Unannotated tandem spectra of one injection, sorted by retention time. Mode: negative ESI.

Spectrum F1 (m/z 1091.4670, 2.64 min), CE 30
481.2452, 35; 483.2399, 35; 1025.5231, 82; 1091.4760, 1000.

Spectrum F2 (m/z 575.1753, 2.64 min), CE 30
254.9485, 122; 267.0222, 63; 284.9859, 86; 302.9857, 1000; 303.0086, 267; 539.2025, 415; 539.2335, 119.

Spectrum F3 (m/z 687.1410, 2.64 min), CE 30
141.0571, 83; 575.1567, 1000; 607.1776, 214; 637.4192, 132; 651.1785, 754.

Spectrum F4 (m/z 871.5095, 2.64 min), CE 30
835.5350, 252; 871.5086, 1000.

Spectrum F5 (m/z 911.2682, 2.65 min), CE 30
531.1791, 80; 607.1862, 236; 607.2036, 129; 607.6877, 129; 756.1929, 144; 875.2987, 155; 911.2617, 1000.

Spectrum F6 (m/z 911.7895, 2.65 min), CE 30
607.1914, 834; 607.6670, 500; 607.6964, 834; 873.7902, 1000; 911.7923, 613.

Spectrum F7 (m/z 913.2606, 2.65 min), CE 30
532.1523, 153; 581.1535, 266; 609.1640, 626; 610.1654, 163; 913.2705, 1000.

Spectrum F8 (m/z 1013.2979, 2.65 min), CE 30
272.0534, 58; 373.0750, 404; 661.3705, 269; 923.2894, 530; 969.3140, 434; 1013.2912, 1000.

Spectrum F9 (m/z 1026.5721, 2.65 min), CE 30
276.2168, 183; 290.1928, 187; 297.1913, 189; 298.1884, 127; 315.1904, 423; 397.1255, 274; 397.1563, 146; 398.1245, 329; 674.3431, 262; 714.3535, 343; 972.5182, 371; 972.5598, 1000; 1023.2722, 234.

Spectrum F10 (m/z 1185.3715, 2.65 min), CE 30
1026.5273, 1000; 1149.3586, 529; 1185.3610, 591.

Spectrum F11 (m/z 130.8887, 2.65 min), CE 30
130.8890, 1000.

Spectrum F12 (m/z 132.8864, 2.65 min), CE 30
132.8871, 1000.

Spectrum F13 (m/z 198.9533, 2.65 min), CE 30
43.0009, 1000; 116.9288, 132; 162.9505, 467.

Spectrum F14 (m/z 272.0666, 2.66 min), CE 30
111.0062, 62; 126.9851, 66; 141.0194, 192; 147.0129, 169; 147.0230, 53; 175.0065, 1000.

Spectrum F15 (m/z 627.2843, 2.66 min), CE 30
148.0073, 6; 559.2190, 25; 627.2845, 1000.

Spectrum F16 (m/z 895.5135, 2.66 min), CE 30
607.3462, 24; 625.3292, 43; 627.3004, 19; 859.5246, 45; 895.5176, 1000.

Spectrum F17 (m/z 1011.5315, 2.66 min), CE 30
895.4865, 18; 895.5281, 13; 957.5297, 14; 1011.5372, 1000.

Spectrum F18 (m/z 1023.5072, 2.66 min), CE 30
297.1848, 8; 301.2168, 15; 315.1805, 5; 397.1294, 36; 415.1479, 21; 699.3592, 28; 713.3365, 20; 969.5521, 14; 1023.5125, 1000.

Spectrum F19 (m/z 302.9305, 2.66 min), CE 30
43.0021, 247; 70.0304, 917; 96.9570, 135; 148.0083, 1000; 149.0353, 334.

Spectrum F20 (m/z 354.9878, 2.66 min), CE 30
126.0572, 518; 142.9729, 414; 300.9322, 1000.

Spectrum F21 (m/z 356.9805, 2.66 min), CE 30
43.0009, 188; 59.0199, 88; 87.9661, 108; 142.9729, 69; 258.9262, 555; 284.9169, 388; 302.9270, 1000.

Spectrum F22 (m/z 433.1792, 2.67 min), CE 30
128.0319, 181; 128.0391, 120; 180.0308, 214; 180.0657, 107; 199.0107, 225; 226.0716, 160; 245.0513, 500; 254.0891, 424; 266.0553, 87; 266.0706, 478; 317.8873, 380; 351.0282, 299; 353.1149, 1000; 379.1432, 518; 379.1620, 466; 379.1779, 207; 397.2505, 849.

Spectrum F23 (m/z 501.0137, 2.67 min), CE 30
166.0171, 233; 205.9444, 403; 205.9545, 58; 207.9510, 608; 291.9529, 274; 293.9567, 275; 302.9145, 210; 383.1898, 157; 384.9925, 236; 386.9693, 237; 431.0082, 1000; 433.0237, 334.

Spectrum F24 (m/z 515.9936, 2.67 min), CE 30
148.0055, 66; 466.3298, 1000.

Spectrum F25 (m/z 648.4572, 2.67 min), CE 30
201.1510, 141; 446.3011, 59; 464.3087, 71; 466.3449, 25; 534.1432, 15; 534.1639, 44; 534.1842, 88; 534.2308, 24; 535.1620, 12; 566.1893, 61; 610.1903, 123; 612.1830, 60; 648.4610, 1000.

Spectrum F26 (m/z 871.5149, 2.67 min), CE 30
397.1325, 16; 835.5604, 15; 871.5249, 1000.

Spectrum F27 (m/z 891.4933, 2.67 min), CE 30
891.4951, 1000; 891.5602, 116.

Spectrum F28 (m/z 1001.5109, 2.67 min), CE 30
275.1933, 10; 289.1815, 9; 397.1397, 21; 415.1437, 19; 647.3414, 15; 669.3221, 16; 687.3125, 12; 714.3376, 20; 891.4995, 23; 945.5131, 30; 947.5070, 9; 947.5545, 23; 965.5878, 9; 983.4565, 9; 983.4918, 9; 1001.5176, 1000.

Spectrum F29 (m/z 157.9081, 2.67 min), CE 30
61.9888, 1000.

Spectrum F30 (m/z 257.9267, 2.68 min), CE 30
69.0374, 281; 97.0295, 1000; 97.0413, 333; 115.0346, 363; 124.0407, 377; 143.0039, 405.

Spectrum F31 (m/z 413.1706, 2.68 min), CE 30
59.0148, 430; 117.0459, 454; 149.0781, 342; 183.1011, 189; 206.0532, 402; 252.1266, 667; 252.1414, 1000.

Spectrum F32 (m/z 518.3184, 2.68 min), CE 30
197.9774, 58; 250.9786, 49; 466.3242, 1000; 468.3302, 45.

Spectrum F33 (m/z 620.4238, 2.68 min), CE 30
59.0150, 29; 140.0142, 30; 201.1492, 395; 218.1000, 28; 236.1133, 20; 283.2336, 54; 327.2375, 311; 418.2676, 117; 436.2653, 27; 436.2930, 80; 527.2323, 44; 527.2562, 146; 546.3486, 350; 620.4206, 1000.

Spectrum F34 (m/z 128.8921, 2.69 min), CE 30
128.8932, 1000; 128.9025, 209.

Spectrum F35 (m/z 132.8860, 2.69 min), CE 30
132.8864, 1000; 132.8981, 500.

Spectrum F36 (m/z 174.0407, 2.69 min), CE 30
41.9989, 926; 87.0073, 1000.

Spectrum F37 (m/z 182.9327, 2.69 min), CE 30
61.9886, 1000; 122.9763, 52; 152.9298, 232; 178.9063, 282.

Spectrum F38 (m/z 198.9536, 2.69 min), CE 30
43.0010, 1000; 92.9324, 42.

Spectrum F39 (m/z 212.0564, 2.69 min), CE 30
125.0186, 1000.

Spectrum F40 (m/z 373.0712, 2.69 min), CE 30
166.0141, 1000; 212.0546, 256; 319.0799, 44.

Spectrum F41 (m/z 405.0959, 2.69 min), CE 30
166.0142, 1000; 212.0561, 683.

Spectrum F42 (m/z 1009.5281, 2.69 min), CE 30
973.5623, 17; 1009.5300, 1000.

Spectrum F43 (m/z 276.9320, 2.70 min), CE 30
144.8680, 156; 214.9231, 152; 240.9097, 302; 258.9169, 1000.

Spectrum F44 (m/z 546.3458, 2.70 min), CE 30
218.1055, 61; 283.2402, 105; 327.2289, 275; 494.3594, 1000; 496.3704, 231; 510.1917, 281.

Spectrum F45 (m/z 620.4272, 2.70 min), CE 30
173.1196, 45; 201.1499, 481; 218.1053, 39; 283.2473, 31; 327.2291, 347; 436.2657, 25; 436.2823, 80; 546.3158, 38; 546.3367, 118; 546.3620, 38; 620.4321, 1000.

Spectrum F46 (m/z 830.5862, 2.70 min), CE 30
347.2633, 61; 365.2699, 15; 756.5813, 54; 780.5569, 18; 780.5865, 165; 780.6204, 44; 812.5780, 366; 812.6087, 37; 830.5963, 1000.

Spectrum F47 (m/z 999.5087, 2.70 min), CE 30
271.1743, 10; 275.1951, 13; 287.0782, 6; 289.1793, 28; 397.1311, 28; 415.1380, 14; 673.3483, 30; 687.3140, 9; 945.5059, 6; 945.5292, 58; 963.5389, 8; 999.5116, 1000.

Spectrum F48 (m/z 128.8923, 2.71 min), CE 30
128.8934, 1000.

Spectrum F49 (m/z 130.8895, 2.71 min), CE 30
130.8881, 1000.

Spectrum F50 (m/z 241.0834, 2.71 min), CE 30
130.0299, 1000.

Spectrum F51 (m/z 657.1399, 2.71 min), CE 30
518.1446, 6; 518.1641, 9; 519.1579, 16; 545.1340, 6; 545.1564, 27; 546.1492, 34; 546.1699, 9; 547.1566, 27; 562.1459, 45; 562.1658, 12; 562.1825, 7; 577.1431, 6; 577.1778, 55; 581.1302, 7; 621.1356, 6; 621.1664, 48; 655.0477, 14; 657.1409, 1000.

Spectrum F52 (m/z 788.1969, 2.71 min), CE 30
533.1476, 93; 609.1590, 212; 610.1525, 237; 645.1421, 1000; 659.1597, 78; 676.1516, 131; 738.3348, 55; 750.2114, 111; 752.2164, 402; 770.1804, 140; 788.1938, 553.

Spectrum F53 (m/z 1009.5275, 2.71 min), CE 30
671.3054, 7; 697.3238, 7; 971.5211, 9; 973.5561, 21; 1009.5317, 1000.

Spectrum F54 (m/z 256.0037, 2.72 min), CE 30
141.0023, 1000; 256.0005, 138.

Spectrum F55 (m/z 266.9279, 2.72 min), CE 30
41.9985, 319; 59.0167, 504; 148.8665, 1000; 149.0348, 600; 150.8567, 805.

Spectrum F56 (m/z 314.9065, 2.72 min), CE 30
146.8688, 346; 258.9260, 919; 260.9200, 1000.

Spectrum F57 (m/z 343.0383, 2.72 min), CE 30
59.0157, 542; 201.0252, 1000.

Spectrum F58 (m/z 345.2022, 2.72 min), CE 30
59.0141, 353; 74.0249, 540; 130.0901, 572; 143.1188, 1000.

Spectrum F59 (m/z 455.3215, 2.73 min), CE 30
129.1011, 297; 212.0628, 254; 231.0294, 398; 284.9932, 294; 365.1436, 1000.

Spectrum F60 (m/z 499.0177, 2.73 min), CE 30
87.9707, 358; 195.9726, 357; 235.0921, 391; 236.0840, 196; 384.9782, 1000; 460.9816, 821.

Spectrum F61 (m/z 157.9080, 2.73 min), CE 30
61.9892, 1000.

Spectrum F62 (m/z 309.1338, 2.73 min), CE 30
149.0598, 157; 155.0825, 320; 163.0761, 328; 164.9794, 330; 164.9921, 110; 191.1140, 414; 213.0911, 1000; 214.0847, 250; 214.0984, 689; 215.0992, 126; 246.9881, 135.

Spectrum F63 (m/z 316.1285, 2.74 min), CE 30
139.0867, 442; 256.2287, 1000; 259.9134, 201; 289.1078, 212.

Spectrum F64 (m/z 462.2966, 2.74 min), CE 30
123.9485, 55; 134.0767, 43; 140.0068, 14; 140.9726, 80; 140.9773, 29; 142.9767, 44; 195.9682, 77; 196.0384, 291; 247.0830, 135; 265.2507, 209; 401.2378, 25; 419.2542, 75; 462.2916, 1000.

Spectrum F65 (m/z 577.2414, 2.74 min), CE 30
139.0371, 84; 289.0720, 609; 541.2514, 1000; 577.2334, 516.

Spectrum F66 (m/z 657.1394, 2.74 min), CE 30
140.0120, 26; 327.2375, 25; 488.4787, 31; 546.1567, 39; 547.1589, 45; 562.1534, 33; 577.1710, 60; 621.1566, 149; 621.2461, 48; 655.3934, 50; 657.1413, 1000.

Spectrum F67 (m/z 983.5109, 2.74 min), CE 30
657.4923, 56; 657.5193, 13; 983.5090, 1000.

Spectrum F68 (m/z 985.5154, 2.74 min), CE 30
925.5414, 27; 983.4831, 10; 983.5114, 42; 985.5171, 1000.

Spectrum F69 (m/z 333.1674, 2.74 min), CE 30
198.9543, 134; 258.9226, 881; 258.9331, 575; 260.9239, 1000.

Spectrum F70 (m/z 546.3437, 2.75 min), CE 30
283.2459, 44; 327.2328, 233; 494.3701, 1000; 510.0247, 45; 510.2119, 201.

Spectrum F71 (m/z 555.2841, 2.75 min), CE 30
225.0078, 9; 555.2869, 1000.

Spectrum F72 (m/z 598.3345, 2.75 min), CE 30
218.1017, 63; 283.2448, 160; 327.2343, 737; 328.2378, 70; 329.2421, 88; 501.2840, 80; 546.3271, 132; 546.3486, 319; 548.3521, 118; 555.2829, 1000.

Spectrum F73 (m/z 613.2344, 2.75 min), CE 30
240.9426, 88; 327.2413, 57; 356.9915, 875; 555.2841, 1000; 577.2537, 122.

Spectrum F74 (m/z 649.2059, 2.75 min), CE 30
356.9908, 186; 613.2318, 1000.

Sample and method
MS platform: ABI Sciex 6600 TripleTOF
Run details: run type: pooled QC; method: HILIC, negative mode; chromatography: HILIC; ACQUITY UPLC BEH Amide (100 x 2.1mm,1.7um); sample source: holobiont; material: Holobiont
Project: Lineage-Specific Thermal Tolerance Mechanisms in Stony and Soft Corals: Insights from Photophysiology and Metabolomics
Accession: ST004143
